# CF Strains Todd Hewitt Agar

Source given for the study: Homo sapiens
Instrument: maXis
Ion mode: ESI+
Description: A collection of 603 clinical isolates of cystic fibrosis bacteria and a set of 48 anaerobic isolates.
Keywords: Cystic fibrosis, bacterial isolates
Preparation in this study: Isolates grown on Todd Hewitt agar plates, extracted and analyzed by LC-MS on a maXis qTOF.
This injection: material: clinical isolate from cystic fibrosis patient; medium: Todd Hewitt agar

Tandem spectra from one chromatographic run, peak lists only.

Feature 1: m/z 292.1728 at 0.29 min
84.072 / 7,
110.063 / 7,
111.061 / 6,
114.061 / 10,
115.032 / 13,
116.061 / 18,
118.077 / 100,
119.078 / 15,
119.995 / 7,
130.082 / 7,
138.044 / 5,
140.058 / 6,
141.055 / 6,
175.104 / 45,
203.036 / 25,
205.033 / 8,
230.122 / 9,
235.097 / 14

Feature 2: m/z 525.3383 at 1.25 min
120.082 / 15,
127.086 / 15,
132.067 / 16,
147.110 / 23,
164.068 / 16,
172.028 / 15,
178.080 / 15,
185.125 / 23,
194.127 / 14,
195.111 / 20,
195.152 / 14,
221.108 / 15,
244.164 / 74,
248.158 / 15,
292.079 / 16,
306.124 / 21,
333.331 / 16,
341.216 / 100,
342.221 / 24,
344.230 / 19,
513.071 / 17,
525.331 / 15

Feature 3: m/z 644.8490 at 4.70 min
101.069 / 35,
128.104 / 20,
173.126 / 24,
199.106 / 39,
201.121 / 28,
203.102 / 19,
227.103 / 69,
229.154 / 32,
230.114 / 29,
315.191 / 20,
342.176 / 26,
344.182 / 100,
345.182 / 30,
360.200 / 20,
361.196 / 28,
394.231 / 18,
455.266 / 25,
459.002 / 18,
583.317 / 74,
584.324 / 29,
585.333 / 22,
630.361 / 23

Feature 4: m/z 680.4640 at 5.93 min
105.068 / 15,
133.083 / 16,
209.054 / 16,
245.099 / 19,
266.126 / 17,
268.254 / 16,
274.944 / 19,
372.073 / 18,
387.029 / 17,
388.874 / 15,
396.991 / 15,
411.064 / 16,
450.975 / 16,
452.860 / 17,
494.980 / 19,
534.270 / 18,
534.803 / 18,
543.041 / 15,
565.221 / 15,
567.800 / 19,
639.080 / 16,
680.464 / 100

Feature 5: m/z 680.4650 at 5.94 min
126.051 / 27,
139.089 / 24,
157.121 / 22,
177.124 / 24,
186.017 / 23,
188.176 / 36,
198.118 / 24,
218.865 / 23,
235.056 / 22,
245.134 / 27,
296.157 / 23,
324.975 / 22,
339.105 / 22,
412.856 / 27,
441.126 / 21,
467.371 / 21,
469.001 / 28,
474.099 / 29,
483.110 / 27,
505.066 / 26,
622.034 / 24,
680.460 / 100

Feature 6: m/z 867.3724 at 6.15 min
453.168 / 100,
454.170 / 25,
455.169 / 11,
456.167 / 4

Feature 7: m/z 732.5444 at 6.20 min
46.000 / 17,
84.080 / 16,
117.091 / 57,
126.948 / 13,
132.096 / 15,
136.074 / 14,
139.087 / 14,
158.845 / 16,
175.132 / 24,
176.065 / 13,
176.141 / 15,
191.003 / 13,
221.129 / 13,
360.892 / 14,
405.733 / 14,
415.234 / 13,
422.995 / 15,
437.189 / 100,
438.193 / 41,
548.991 / 14,
577.528 / 15,
724.108 / 14

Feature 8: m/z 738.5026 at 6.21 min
102.068 / 30,
132.103 / 25,
176.178 / 28,
200.143 / 29,
242.975 / 31,
319.184 / 25,
352.195 / 22,
437.188 / 32,
439.199 / 25,
453.241 / 30,
496.272 / 23,
504.106 / 22,
521.037 / 22,
541.485 / 32,
566.512 / 22,
569.890 / 25,
601.506 / 25,
663.840 / 25,
669.301 / 29,
715.404 / 25,
732.563 / 22,
738.503 / 100

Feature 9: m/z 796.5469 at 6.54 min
131.007 / 25,
140.092 / 40,
143.118 / 26,
151.006 / 38,
156.176 / 27,
190.095 / 25,
232.988 / 37,
254.852 / 25,
270.912 / 25,
327.021 / 25,
490.009 / 27,
560.642 / 24,
567.882 / 35,
600.123 / 28,
611.544 / 40,
621.044 / 39,
627.078 / 36,
663.207 / 38,
670.949 / 28,
722.104 / 25,
757.016 / 25,
796.550 / 100

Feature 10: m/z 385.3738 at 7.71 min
81.076 / 7,
98.102 / 13,
100.860 / 10,
111.046 / 8,
111.121 / 14,
131.088 / 9,
153.000 / 9,
167.020 / 9,
184.977 / 10,
197.059 / 8,
201.157 / 10,
213.182 / 11,
214.988 / 10,
215.128 / 9,
230.117 / 11,
233.148 / 10,
261.119 / 7,
287.124 / 11,
295.190 / 8,
324.323 / 100,
325.328 / 18,
363.302 / 9

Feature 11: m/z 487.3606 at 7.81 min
83.050 / 14,
112.992 / 10,
158.019 / 7,
166.974 / 11,
167.036 / 9,
260.914 / 8,
261.891 / 10,
267.086 / 10,
289.206 / 7,
297.215 / 14,
336.157 / 8,
340.952 / 8,
346.015 / 8,
359.187 / 9,
367.978 / 10,
392.075 / 8,
401.153 / 10,
425.357 / 11,
427.221 / 9,
482.975 / 9,
484.361 / 10,
487.360 / 100

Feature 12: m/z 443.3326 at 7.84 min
86.097 / 15,
90.975 / 14,
117.092 / 12,
120.079 / 14,
123.040 / 10,
149.008 / 11,
184.882 / 10,
222.969 / 9,
265.095 / 12,
266.200 / 11,
277.004 / 13,
283.259 / 13,
284.274 / 14,
287.063 / 13,
299.980 / 11,
301.300 / 11,
308.035 / 12,
309.202 / 9,
341.334 / 18,
425.094 / 10,
441.175 / 10,
443.330 / 100

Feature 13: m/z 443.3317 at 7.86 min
87.100 / 9,
112.115 / 7,
115.034 / 11,
180.973 / 7,
231.122 / 9,
236.282 / 7,
243.236 / 9,
252.120 / 11,
254.056 / 8,
257.129 / 10,
283.129 / 7,
283.263 / 10,
284.264 / 12,
287.235 / 7,
296.979 / 10,
325.219 / 9,
331.121 / 11,
354.093 / 8,
357.133 / 11,
385.042 / 9,
431.431 / 9,
443.332 / 100

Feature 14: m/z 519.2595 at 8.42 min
102.092 / 11,
122.132 / 9,
123.116 / 14,
131.066 / 9,
131.089 / 9,
142.932 / 10,
157.004 / 9,
161.129 / 9,
179.072 / 12,
179.993 / 14,
184.888 / 9,
235.132 / 11,
262.146 / 9,
307.107 / 8,
308.120 / 9,
315.095 / 8,
371.944 / 10,
401.150 / 10,
505.268 / 10,
515.499 / 8,
517.369 / 10,
519.261 / 100

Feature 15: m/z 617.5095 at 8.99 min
137.068 / 20,
175.098 / 8,
188.080 / 8,
195.094 / 8,
239.123 / 11,
259.269 / 8,
279.229 / 13,
297.219 / 7,
324.273 / 9,
347.258 / 8,
350.267 / 9,
374.208 / 9,
387.213 / 8,
415.250 / 8,
417.181 / 7,
476.396 / 8,
501.819 / 8,
505.437 / 8,
524.031 / 9,
531.329 / 8,
615.582 / 36,
617.506 / 100

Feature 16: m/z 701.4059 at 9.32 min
89.058 / 11,
117.090 / 12,
176.073 / 11,
242.283 / 10,
311.292 / 12,
316.777 / 11,
353.263 / 9,
357.133 / 9,
371.167 / 11,
495.259 / 10,
559.474 / 11,
561.481 / 14,
607.392 / 47,
608.391 / 23,
641.487 / 13,
663.452 / 100,
664.458 / 48,
665.457 / 14,
685.416 / 10,
698.460 / 14,
699.470 / 34,
701.402 / 43

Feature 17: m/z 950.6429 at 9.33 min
65.083 / 14,
242.842 / 12,
285.148 / 11,
285.175 / 16,
286.177 / 38,
287.179 / 12,
288.195 / 100,
289.198 / 32,
289.236 / 11,
290.204 / 11,
291.197 / 11,
317.918 / 12,
419.095 / 11,
437.205 / 13,
508.243 / 12,
539.281 / 16,
577.523 / 11,
601.471 / 11,
621.661 / 13,
668.478 / 12,
685.435 / 12,
781.515 / 13

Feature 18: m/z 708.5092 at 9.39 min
86.107 / 9,
166.125 / 8,
221.115 / 8,
340.327 / 10,
435.370 / 8,
439.199 / 13,
472.309 / 9,
495.264 / 45,
496.269 / 8,
496.330 / 8,
551.324 / 71,
552.325 / 23,
553.333 / 8,
607.389 / 100,
607.475 / 21,
607.524 / 9,
608.400 / 16,
608.483 / 8,
609.397 / 11,
619.196 / 9,
663.452 / 74,
664.450 / 25

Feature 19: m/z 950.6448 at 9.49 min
101.097 / 8,
174.056 / 7,
234.189 / 7,
270.042 / 8,
284.815 / 8,
286.177 / 43,
287.179 / 23,
288.103 / 9,
288.140 / 10,
288.195 / 100,
289.200 / 39,
290.202 / 8,
293.132 / 8,
358.142 / 7,
365.185 / 8,
433.139 / 7,
450.855 / 7,
487.684 / 9,
524.147 / 8,
524.926 / 7,
588.963 / 7,
597.517 / 7

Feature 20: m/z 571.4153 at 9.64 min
87.043 / 11,
91.081 / 10,
99.944 / 13,
110.103 / 12,
136.113 / 12,
155.102 / 12,
174.149 / 10,
212.199 / 11,
221.141 / 12,
223.215 / 12,
287.145 / 10,
288.199 / 10,
311.291 / 22,
313.323 / 13,
325.286 / 12,
351.061 / 10,
371.158 / 14,
371.340 / 10,
377.208 / 11,
412.322 / 10,
502.317 / 10,
571.416 / 100

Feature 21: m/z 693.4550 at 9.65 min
87.050 / 4,
96.091 / 4,
109.102 / 6,
211.091 / 6,
214.130 / 4,
227.125 / 6,
239.109 / 5,
239.236 / 13,
249.114 / 5,
437.211 / 6,
438.215 / 4,
505.347 / 12,
505.429 / 4,
506.357 / 5,
549.484 / 7,
551.326 / 5,
551.507 / 8,
552.513 / 6,
691.446 / 7,
691.479 / 7,
691.551 / 7,
693.455 / 100

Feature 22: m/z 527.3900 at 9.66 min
118.069 / 9,
118.086 / 10,
121.062 / 11,
130.160 / 9,
133.092 / 8,
139.038 / 9,
151.147 / 9,
163.118 / 8,
177.114 / 10,
184.137 / 10,
184.894 / 10,
240.870 / 12,
242.279 / 9,
269.128 / 11,
296.065 / 10,
313.183 / 10,
368.341 / 10,
394.272 / 9,
496.273 / 9,
525.271 / 15,
525.317 / 10,
527.391 / 100

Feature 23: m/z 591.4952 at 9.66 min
89.059 / 17,
90.954 / 12,
150.132 / 15,
181.080 / 14,
217.192 / 12,
310.301 / 13,
311.292 / 13,
313.282 / 12,
324.882 / 12,
335.265 / 15,
458.296 / 14,
462.182 / 14,
507.312 / 13,
531.339 / 12,
560.722 / 16,
571.445 / 14,
587.562 / 14,
588.548 / 15,
589.365 / 18,
589.401 / 21,
589.480 / 17,
591.496 / 100

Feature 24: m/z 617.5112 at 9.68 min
89.061 / 12,
97.101 / 12,
101.104 / 13,
117.090 / 13,
157.079 / 15,
157.118 / 13,
177.113 / 14,
182.917 / 14,
205.047 / 11,
210.108 / 12,
221.135 / 14,
291.238 / 11,
329.242 / 11,
330.243 / 11,
330.264 / 31,
331.244 / 11,
370.419 / 11,
473.213 / 12,
603.478 / 18,
615.441 / 12,
615.578 / 24,
617.509 / 100

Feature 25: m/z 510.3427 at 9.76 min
89.061 / 13,
123.080 / 13,
127.143 / 14,
133.080 / 16,
139.046 / 15,
144.074 / 17,
144.861 / 18,
240.968 / 15,
283.219 / 17,
284.810 / 13,
311.253 / 15,
357.143 / 12,
360.257 / 15,
371.160 / 14,
371.712 / 12,
403.804 / 16,
479.049 / 16,
492.262 / 12,
507.333 / 12,
507.408 / 17,
508.336 / 18,
510.342 / 100

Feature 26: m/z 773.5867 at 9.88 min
107.965 / 15,
115.075 / 16,
117.100 / 22,
118.088 / 15,
119.097 / 16,
186.126 / 15,
195.000 / 24,
197.110 / 16,
203.128 / 16,
219.173 / 39,
252.194 / 17,
277.214 / 15,
281.137 / 17,
288.058 / 15,
308.190 / 21,
324.213 / 16,
328.908 / 17,
482.661 / 15,
655.331 / 16,
691.010 / 16,
771.501 / 21,
773.583 / 100

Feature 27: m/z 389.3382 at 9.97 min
95.087 / 14,
101.058 / 13,
125.096 / 14,
133.060 / 11,
133.099 / 11,
136.100 / 9,
149.023 / 100,
150.027 / 28,
189.083 / 9,
225.037 / 7,
245.116 / 16,
258.141 / 10,
267.968 / 14,
283.147 / 9,
296.918 / 7,
307.207 / 16,
332.164 / 13,
332.226 / 13,
333.155 / 11,
341.200 / 19,
343.196 / 13,
387.198 / 25

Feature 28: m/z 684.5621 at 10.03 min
87.056 / 73,
110.107 / 90,
115.074 / 81,
133.085 / 73,
139.073 / 79,
144.047 / 73,
144.082 / 77,
177.109 / 78,
184.899 / 72,
191.898 / 73,
206.916 / 88,
213.116 / 86,
307.172 / 89,
353.028 / 73,
371.235 / 95,
405.197 / 73,
421.135 / 89,
495.256 / 77,
529.306 / 89,
588.888 / 100,
617.506 / 91,
681.983 / 73

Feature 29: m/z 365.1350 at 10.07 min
100.075 / 60,
112.104 / 88,
125.022 / 60,
137.134 / 100,
140.959 / 50,
168.039 / 55,
175.038 / 56,
176.062 / 52,
177.156 / 54,
183.184 / 67,
184.883 / 48,
215.178 / 74,
255.770 / 30,
298.275 / 54,
303.219 / 50,
305.171 / 43,
305.209 / 50,
311.352 / 51,
349.322 / 54,
363.149 / 62

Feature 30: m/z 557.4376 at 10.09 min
87.041 / 7,
109.115 / 8,
111.071 / 9,
166.092 / 8,
219.007 / 8,
223.825 / 8,
284.825 / 7,
327.306 / 7,
376.181 / 8,
387.093 / 7,
438.313 / 7,
443.297 / 8,
457.280 / 10,
491.136 / 9,
513.355 / 9,
515.355 / 7,
540.816 / 7,
541.357 / 9,
554.865 / 9,
555.374 / 11,
555.480 / 8,
557.443 / 100

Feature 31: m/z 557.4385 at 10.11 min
86.096 / 11,
87.043 / 7,
134.090 / 6,
138.130 / 7,
140.070 / 6,
143.087 / 6,
158.968 / 6,
199.150 / 7,
202.986 / 8,
222.142 / 6,
284.822 / 8,
312.290 / 6,
343.782 / 7,
346.807 / 6,
389.333 / 6,
512.173 / 7,
547.364 / 5,
552.632 / 6,
554.872 / 10,
555.369 / 6,
555.435 / 6,
557.440 / 100

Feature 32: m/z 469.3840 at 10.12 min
125.133 / 10,
132.100 / 10,
137.139 / 10,
154.086 / 12,
184.880 / 10,
194.063 / 11,
198.960 / 22,
213.075 / 12,
255.233 / 9,
285.288 / 10,
295.303 / 12,
296.856 / 9,
346.374 / 12,
355.084 / 12,
428.019 / 11,
431.353 / 10,
437.223 / 10,
453.449 / 11,
466.461 / 12,
466.526 / 15,
467.530 / 16,
469.385 / 100

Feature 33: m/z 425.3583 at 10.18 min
80.946 / 8,
139.035 / 15,
139.072 / 10,
145.098 / 10,
149.137 / 10,
153.127 / 10,
175.030 / 9,
283.270 / 9,
287.295 / 7,
324.321 / 11,
339.222 / 13,
350.343 / 9,
359.101 / 9,
371.155 / 9,
382.409 / 12,
383.288 / 8,
404.341 / 10,
410.431 / 9,
423.269 / 12,
425.358 / 100

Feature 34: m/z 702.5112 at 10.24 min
109.098 / 18,
121.095 / 19,
125.136 / 20,
133.086 / 27,
137.139 / 18,
163.055 / 21,
175.136 / 21,
190.905 / 22,
203.136 / 20,
237.219 / 24,
251.241 / 19,
337.110 / 19,
371.161 / 21,
427.757 / 21,
445.279 / 19,
494.416 / 20,
496.832 / 18,
561.486 / 100,
563.505 / 40,
566.107 / 19,
641.474 / 19,
699.458 / 60

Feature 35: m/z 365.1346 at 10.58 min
107.085 / 59,
165.051 / 48,
166.161 / 49,
184.178 / 71,
184.210 / 67,
184.888 / 84,
197.073 / 67,
200.197 / 50,
210.148 / 76,
210.979 / 61,
246.249 / 90,
248.068 / 48,
257.273 / 40,
284.288 / 70,
297.181 / 50,
324.329 / 69,
325.398 / 49,
347.166 / 64,
363.165 / 64,
363.446 / 46,
365.135 / 100

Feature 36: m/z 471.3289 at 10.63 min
74.073 / 14,
116.051 / 10,
129.055 / 16,
132.101 / 13,
175.026 / 15,
212.243 / 9,
229.060 / 11,
255.141 / 13,
260.953 / 18,
261.149 / 15,
301.212 / 11,
329.182 / 10,
389.357 / 10,
395.232 / 12,
405.162 / 10,
425.326 / 12,
426.265 / 10,
434.530 / 11,
444.243 / 11,
468.425 / 9,
469.389 / 31,
471.329 / 100

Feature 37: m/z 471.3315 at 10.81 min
95.994 / 9,
107.957 / 11,
146.101 / 9,
170.116 / 8,
176.071 / 10,
184.883 / 9,
214.069 / 15,
232.967 / 11,
233.802 / 11,
315.150 / 10,
347.178 / 12,
371.159 / 9,
414.167 / 9,
415.353 / 9,
421.355 / 9,
425.326 / 12,
445.271 / 11,
468.409 / 9,
469.337 / 15,
469.378 / 24,
469.410 / 15,
471.331 / 100

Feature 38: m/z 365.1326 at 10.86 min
90.979 / 73,
125.079 / 100,
158.965 / 58,
183.180 / 58,
187.184 / 73,
200.196 / 78,
284.206 / 97,
306.091 / 51,
308.129 / 54,
317.208 / 69,
318.247 / 66,
322.202 / 69,
324.197 / 64,
324.315 / 43,
347.165 / 55,
349.324 / 54,
363.157 / 74,
363.329 / 47,
365.137 / 69

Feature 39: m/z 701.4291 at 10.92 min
87.043 / 7,
99.084 / 6,
117.092 / 6,
120.972 / 6,
176.063 / 6,
186.126 / 10,
203.125 / 6,
216.086 / 7,
244.161 / 7,
255.154 / 6,
258.295 / 7,
310.287 / 8,
339.281 / 7,
397.246 / 6,
452.290 / 11,
510.842 / 7,
611.893 / 7,
639.318 / 6,
663.417 / 7,
698.403 / 7,
698.462 / 6,
701.431 / 100

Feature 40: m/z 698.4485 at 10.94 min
108.087 / 92,
115.077 / 67,
132.101 / 82,
200.121 / 74,
215.143 / 79,
229.154 / 100,
244.164 / 78,
255.151 / 69,
261.165 / 68,
288.197 / 66,
353.810 / 62,
372.166 / 64,
384.968 / 69,
429.279 / 88,
436.272 / 66,
447.292 / 75,
494.035 / 75,
505.344 / 69,
565.553 / 64,
583.392 / 78,
645.101 / 78,
698.446 / 73

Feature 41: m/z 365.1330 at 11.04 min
81.075 / 98,
130.158 / 85,
161.012 / 73,
183.186 / 95,
233.118 / 68,
241.036 / 58,
307.220 / 45,
308.151 / 95,
312.335 / 60,
318.216 / 48,
324.173 / 69,
333.328 / 95,
358.276 / 65,
363.158 / 85,
363.340 / 100

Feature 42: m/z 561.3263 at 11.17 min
85.106 / 11,
91.979 / 10,
138.130 / 10,
176.067 / 16,
179.117 / 11,
219.769 / 12,
230.117 / 10,
282.283 / 15,
303.271 / 10,
309.331 / 11,
310.309 / 28,
338.111 / 11,
486.389 / 11,
514.326 / 11,
515.325 / 17,
516.312 / 17,
556.798 / 12,
559.332 / 11,
559.384 / 41,
559.446 / 14,
559.516 / 49,
561.320 / 100

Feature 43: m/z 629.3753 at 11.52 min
115.088 / 11,
176.032 / 9,
186.127 / 9,
189.018 / 8,
200.137 / 13,
215.162 / 8,
282.216 / 12,
328.975 / 9,
351.289 / 8,
370.316 / 11,
389.324 / 8,
437.218 / 9,
444.225 / 12,
447.301 / 9,
448.968 / 8,
453.257 / 8,
572.613 / 8,
587.387 / 9,
609.406 / 11,
611.567 / 11,
627.495 / 10,
629.375 / 100

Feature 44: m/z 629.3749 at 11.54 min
54.980 / 13,
115.086 / 11,
117.097 / 13,
118.091 / 15,
150.981 / 11,
158.967 / 14,
161.011 / 12,
176.087 / 12,
226.951 / 11,
244.877 / 15,
290.071 / 10,
302.049 / 11,
370.310 / 14,
394.242 / 15,
397.212 / 11,
424.881 / 11,
533.300 / 10,
559.535 / 10,
616.956 / 11,
626.429 / 17,
627.558 / 11,
629.376 / 100

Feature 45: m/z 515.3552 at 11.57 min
137.060 / 13,
158.966 / 11,
175.036 / 15,
176.065 / 14,
184.902 / 11,
208.886 / 11,
216.090 / 10,
226.953 / 12,
253.968 / 14,
257.277 / 16,
310.005 / 15,
311.282 / 12,
323.166 / 11,
459.290 / 12,
464.361 / 11,
469.318 / 11,
471.383 / 12,
472.281 / 15,
503.314 / 11,
513.334 / 11,
513.417 / 11,
515.357 / 100

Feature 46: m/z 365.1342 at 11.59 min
90.973 / 67,
140.971 / 59,
145.904 / 38,
161.019 / 77,
162.052 / 74,
170.961 / 65,
183.189 / 88,
184.169 / 50,
184.896 / 52,
225.022 / 44,
227.999 / 50,
228.110 / 56,
231.059 / 100,
241.046 / 73,
299.121 / 59,
329.160 / 37

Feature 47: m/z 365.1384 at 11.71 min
91.055 / 59,
96.076 / 100,
111.080 / 47,
121.104 / 85,
151.037 / 49,
152.143 / 82,
158.969 / 87,
160.036 / 81,
182.891 / 44,
183.189 / 51,
184.186 / 53,
261.088 / 48,
263.784 / 59,
297.240 / 77,
305.210 / 47,
306.156 / 53,
317.207 / 86,
321.655 / 39,
324.363 / 53,
325.876 / 43,
326.289 / 65,
349.322 / 39

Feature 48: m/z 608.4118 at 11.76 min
90.974 / 13,
176.081 / 15,
214.138 / 11,
216.920 / 22,
218.918 / 10,
221.012 / 10,
235.137 / 13,
266.233 / 12,
283.256 / 12,
287.144 / 10,
311.289 / 12,
326.320 / 10,
393.213 / 10,
399.224 / 11,
457.270 / 10,
469.371 / 11,
521.381 / 10,
561.374 / 14,
605.368 / 11,
606.389 / 18,
606.473 / 12,
608.412 / 100

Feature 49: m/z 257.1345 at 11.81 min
68.084 / 10,
116.866 / 9,
118.069 / 12,
119.073 / 14,
120.047 / 9,
129.141 / 12,
131.066 / 9,
133.058 / 17,
146.060 / 23,
147.068 / 24,
157.062 / 13,
170.081 / 8,
174.058 / 8,
175.063 / 100,
186.055 / 12,
188.072 / 44,
189.099 / 13,
202.086 / 14,
208.070 / 10,
240.262 / 11,
242.164 / 10,
255.182 / 10

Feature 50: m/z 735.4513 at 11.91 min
101.967 / 19,
121.097 / 13,
156.847 / 12,
176.061 / 11,
186.131 / 13,
221.126 / 11,
231.158 / 13,
256.960 / 12,
281.059 / 11,
298.986 / 11,
311.110 / 14,
329.250 / 14,
337.091 / 14,
343.250 / 11,
582.286 / 11,
603.477 / 12,
695.488 / 11,
719.968 / 11,
732.041 / 13,
733.480 / 16,
733.544 / 22,
735.450 / 100

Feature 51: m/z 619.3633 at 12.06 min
80.946 / 24,
93.065 / 18,
145.086 / 24,
158.967 / 19,
161.014 / 23,
173.018 / 20,
217.080 / 25,
226.868 / 18,
237.105 / 21,
262.960 / 17,
290.986 / 19,
319.187 / 17,
380.746 / 19,
420.223 / 20,
438.790 / 20,
454.964 / 19,
467.804 / 20,
485.327 / 18,
487.432 / 19,
515.320 / 31,
617.461 / 21,
619.365 / 100

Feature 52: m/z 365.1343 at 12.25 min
95.090 / 100,
126.972 / 66,
158.964 / 95,
162.052 / 95,
162.999 / 55,
183.184 / 75,
184.173 / 74,
227.025 / 83,
227.957 / 58,
235.251 / 55,
254.821 / 83,
255.243 / 74,
272.088 / 88,
349.312 / 46,
363.159 / 63,
363.201 / 65,
365.137 / 68

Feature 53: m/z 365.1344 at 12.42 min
90.979 / 100,
123.080 / 69,
126.967 / 86,
158.958 / 48,
166.165 / 74,
184.888 / 90,
226.946 / 42,
227.827 / 83,
227.953 / 73,
243.105 / 62,
247.808 / 30,
269.072 / 43,
295.087 / 35,
295.128 / 73,
326.338 / 30,
342.087 / 79,
360.949 / 34

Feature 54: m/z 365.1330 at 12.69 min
90.976 / 100,
162.043 / 49,
183.180 / 76,
184.169 / 67,
213.004 / 66,
223.093 / 71,
295.162 / 75,
305.160 / 47,
327.350 / 68,
336.076 / 92,
347.153 / 57,
350.320 / 63,
356.760 / 54,
362.240 / 76,
363.183 / 45

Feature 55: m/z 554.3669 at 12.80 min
87.093 / 20,
90.975 / 18,
162.053 / 15,
216.918 / 31,
219.182 / 17,
264.901 / 16,
267.141 / 16,
284.958 / 15,
351.017 / 15,
352.889 / 15,
391.012 / 16,
420.879 / 15,
428.309 / 16,
435.125 / 17,
509.286 / 16,
511.375 / 16,
522.298 / 18,
551.357 / 20,
551.624 / 100,
552.365 / 23,
552.465 / 33,
552.632 / 26

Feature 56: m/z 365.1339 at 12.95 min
48.970 / 51,
90.983 / 54,
95.939 / 43,
105.967 / 42,
158.963 / 30,
161.020 / 42,
162.051 / 100,
163.037 / 61,
171.141 / 69,
183.185 / 33,
184.168 / 60,
184.893 / 42,
213.005 / 65,
238.162 / 50,
251.055 / 42,
285.130 / 66,
304.730 / 37,
305.157 / 41,
334.675 / 31,
349.302 / 36,
350.329 / 32,
365.137 / 41

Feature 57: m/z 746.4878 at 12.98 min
84.043 / 14,
86.096 / 21,
195.007 / 14,
309.279 / 13,
361.179 / 14,
380.250 / 13,
394.760 / 15,
439.198 / 18,
439.736 / 15,
495.263 / 31,
528.996 / 17,
551.324 / 82,
552.337 / 21,
607.387 / 100,
608.397 / 29,
637.046 / 13,
663.451 / 86,
664.453 / 26,
665.461 / 17,
685.431 / 30,
703.384 / 15,
743.422 / 13

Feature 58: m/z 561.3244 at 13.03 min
184.893 / 13,
191.025 / 13,
219.209 / 12,
226.115 / 15,
252.250 / 12,
274.144 / 16,
282.274 / 11,
309.930 / 13,
312.870 / 13,
415.227 / 12,
427.012 / 12,
442.677 / 12,
457.277 / 21,
462.066 / 16,
467.311 / 14,
501.192 / 12,
515.326 / 26,
522.386 / 13,
549.863 / 15,
559.379 / 100,
559.519 / 20,
561.324 / 86

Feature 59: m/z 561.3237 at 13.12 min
120.985 / 18,
161.018 / 11,
169.080 / 15,
176.062 / 12,
230.033 / 11,
300.236 / 18,
300.977 / 12,
301.208 / 12,
337.851 / 13,
343.026 / 13,
357.149 / 13,
358.164 / 11,
405.858 / 12,
413.147 / 12,
425.161 / 11,
452.201 / 15,
558.230 / 11,
558.435 / 13,
559.379 / 47,
559.459 / 14,
559.602 / 12,
561.325 / 100

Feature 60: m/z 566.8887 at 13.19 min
89.973 / 11,
90.975 / 32,
90.991 / 9,
158.965 / 43,
158.992 / 10,
161.020 / 8,
176.974 / 8,
184.032 / 12,
216.932 / 8,
226.950 / 100,
227.952 / 13,
234.891 / 9,
242.295 / 8,
283.257 / 9,
299.345 / 9,
310.312 / 21,
325.069 / 8,
362.927 / 13,
478.447 / 11,
496.348 / 10,
563.371 / 9,
564.287 / 8
